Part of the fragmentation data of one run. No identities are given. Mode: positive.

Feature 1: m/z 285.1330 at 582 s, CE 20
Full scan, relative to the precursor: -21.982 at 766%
136.0516 100
154.0646 96

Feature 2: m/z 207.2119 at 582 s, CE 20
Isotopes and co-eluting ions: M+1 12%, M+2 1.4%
104.1105 100
105.1142 5

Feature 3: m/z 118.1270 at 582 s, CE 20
72.0833 100

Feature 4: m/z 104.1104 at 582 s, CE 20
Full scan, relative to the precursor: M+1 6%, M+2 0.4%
104.1106 100

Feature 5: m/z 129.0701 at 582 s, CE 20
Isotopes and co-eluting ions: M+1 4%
90.0581 100
83.0633 88
86.0634 23
129.0699 12
68.0526 11
86.0990 7
66.0357 6
87.0590 5
84.0672 5

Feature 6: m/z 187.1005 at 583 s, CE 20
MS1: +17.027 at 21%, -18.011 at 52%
146.0642 100

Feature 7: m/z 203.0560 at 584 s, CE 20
123.0850 100
95.0890 81
104.1108 42
151.0803 42
81.0726 32
188.0766 31
85.0314 31
79.0579 25
118.0695 19

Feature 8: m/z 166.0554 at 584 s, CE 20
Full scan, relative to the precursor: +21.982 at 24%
74.0259 100
95.0632 21

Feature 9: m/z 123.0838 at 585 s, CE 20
122.1006 100

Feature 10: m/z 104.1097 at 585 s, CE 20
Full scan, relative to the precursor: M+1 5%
104.1106 100

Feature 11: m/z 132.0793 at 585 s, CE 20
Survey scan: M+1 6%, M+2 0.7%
90.0582 100
132.0808 51
86.0634 12
68.0521 9
87.0579 6
91.0619 3
84.0663 3
114.0709 3
86.0992 2
115.0547 2
87.0817 2
86.0746 2
72.0575 2

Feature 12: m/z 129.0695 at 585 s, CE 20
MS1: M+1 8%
83.0634 100
90.0580 51
129.0701 16
86.0633 8
68.0522 5
84.0675 4
66.0367 4
87.0587 4
86.0993 2
86.0739 2
87.0822 2
114.0696 2

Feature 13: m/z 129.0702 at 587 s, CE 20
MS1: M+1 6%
83.0634 100
90.0584 49
129.0700 16
86.0631 10
84.0671 7
68.0524 5
87.0590 3
66.0363 2
86.1006 2
87.0817 1

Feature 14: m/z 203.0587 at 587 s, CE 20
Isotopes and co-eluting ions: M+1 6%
123.0845 100
95.0887 67
81.0728 40
85.0316 40
151.0798 39
169.0895 17
105.0730 15
79.0565 13
188.0748 13

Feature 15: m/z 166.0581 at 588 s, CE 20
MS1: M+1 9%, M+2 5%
74.0265 100
102.0584 31
75.0295 12
149.0304 10
120.0861 8
95.0634 6

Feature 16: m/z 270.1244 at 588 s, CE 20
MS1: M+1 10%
90.0581 100
91.0616 3

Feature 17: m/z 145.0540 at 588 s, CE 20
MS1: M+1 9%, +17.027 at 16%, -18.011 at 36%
85.0314 100
97.0311 41
69.0360 40
81.0367 32

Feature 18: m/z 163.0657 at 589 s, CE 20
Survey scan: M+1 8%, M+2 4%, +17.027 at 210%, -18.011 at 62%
74.0265 100
102.0582 27
103.0426 19
85.0318 17
75.0292 12
149.0303 9

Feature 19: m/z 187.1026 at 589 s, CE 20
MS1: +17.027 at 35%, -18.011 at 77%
123.0845 100
95.0890 94
132.0815 67

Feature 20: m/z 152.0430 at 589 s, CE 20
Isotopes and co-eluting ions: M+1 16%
88.0419 100
123.0841 89

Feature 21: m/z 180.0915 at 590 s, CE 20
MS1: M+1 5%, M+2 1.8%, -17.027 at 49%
90.0584 100
85.0315 65
69.0361 21
145.0522 14
97.0326 14
127.0426 14

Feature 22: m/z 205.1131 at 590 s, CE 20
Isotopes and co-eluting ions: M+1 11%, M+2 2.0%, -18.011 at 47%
123.0841 100
95.0887 58
85.0317 30
151.0795 28
81.0729 24
79.0576 21
169.0912 16
105.0738 11
124.0877 11
97.0688 8

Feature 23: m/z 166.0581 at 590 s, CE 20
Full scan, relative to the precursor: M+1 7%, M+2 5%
74.0266 100
102.0590 22
75.0294 16
149.0311 9
74.0626 8
123.0836 5
95.0890 5
166.0574 5
120.0839 5

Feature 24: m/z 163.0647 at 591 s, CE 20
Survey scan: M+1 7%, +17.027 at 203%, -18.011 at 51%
74.0266 100
102.0575 31
85.0314 23
103.0426 18
102.0954 15
149.0300 14
75.0289 13

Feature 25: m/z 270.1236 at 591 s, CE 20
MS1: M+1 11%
90.0580 100
91.0615 3

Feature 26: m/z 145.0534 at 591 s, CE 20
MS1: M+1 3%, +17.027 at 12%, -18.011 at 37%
85.0314 100
69.0361 72
97.0322 62
81.0368 48

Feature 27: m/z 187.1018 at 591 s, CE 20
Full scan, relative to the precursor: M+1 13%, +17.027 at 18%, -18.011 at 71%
123.0851 100
95.0881 78
84.0836 62

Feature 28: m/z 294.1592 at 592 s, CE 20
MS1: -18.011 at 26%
90.0583 100
187.1013 42
169.0906 35
123.0846 33
276.1500 27
151.0798 18
230.1444 11
205.1117 10
116.0745 9
258.1392 9
95.0886 8
86.0992 7
141.0961 4
170.0927 3
114.0693 3
91.0618 3
132.1053 3

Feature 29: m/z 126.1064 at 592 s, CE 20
83.0636 100
126.1076 43

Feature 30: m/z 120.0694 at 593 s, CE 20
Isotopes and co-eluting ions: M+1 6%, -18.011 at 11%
74.0629 100
118.0897 24

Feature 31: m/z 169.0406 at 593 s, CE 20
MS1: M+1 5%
169.0402 100
95.0636 48
141.0451 45
124.0906 35
126.0342 25
96.0232 23
70.0432 20
152.0137 19
96.0714 14
74.0259 12
109.0795 11
123.0855 11

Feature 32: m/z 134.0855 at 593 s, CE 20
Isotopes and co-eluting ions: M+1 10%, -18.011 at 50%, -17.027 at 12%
90.0582 100
71.0520 78
70.0680 74
86.0634 56
132.0816 51
88.0783 31
68.0519 31
132.0709 27

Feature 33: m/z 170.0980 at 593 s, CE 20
141.0448 100
95.0640 89
124.0909 76
152.0135 61
96.0220 53
70.0424 46
126.0344 44
98.0384 42
96.0716 27
168.0822 22
123.0842 20
109.0791 20
69.0113 19

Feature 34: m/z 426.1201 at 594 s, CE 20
90.0581 100
393.2486 12
313.2809 10

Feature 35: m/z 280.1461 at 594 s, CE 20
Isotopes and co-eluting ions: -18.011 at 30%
262.1332 100
216.1270 36
72.0837 27
244.1232 19

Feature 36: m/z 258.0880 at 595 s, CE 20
256.0204 100
90.0584 84
127.0548 41

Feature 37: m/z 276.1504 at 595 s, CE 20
90.0580 100

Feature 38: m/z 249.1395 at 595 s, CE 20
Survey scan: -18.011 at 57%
177.0963 100

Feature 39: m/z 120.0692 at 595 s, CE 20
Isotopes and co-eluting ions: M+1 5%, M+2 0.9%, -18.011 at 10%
74.0627 100
102.0580 17
84.0473 6
118.0899 4
75.0672 3
120.0708 3
103.0430 3

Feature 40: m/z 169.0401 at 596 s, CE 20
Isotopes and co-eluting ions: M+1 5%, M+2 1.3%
95.0637 100
169.0406 84
141.0450 29
152.0135 23
70.0431 22
124.0909 21
96.0224 19
126.0339 15
98.0382 14
96.0700 8
69.0112 8
124.0176 7
97.0801 4
153.0152 3
83.0628 3

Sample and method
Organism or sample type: Homo sapiens
Acquired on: Bruker Impact II QqTOF
Method: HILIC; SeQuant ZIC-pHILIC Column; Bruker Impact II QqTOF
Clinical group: compensated NAFLD-related cirrhosis
Material: serum
Run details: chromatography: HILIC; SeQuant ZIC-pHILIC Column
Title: Cirrhosis-related metabolomics study
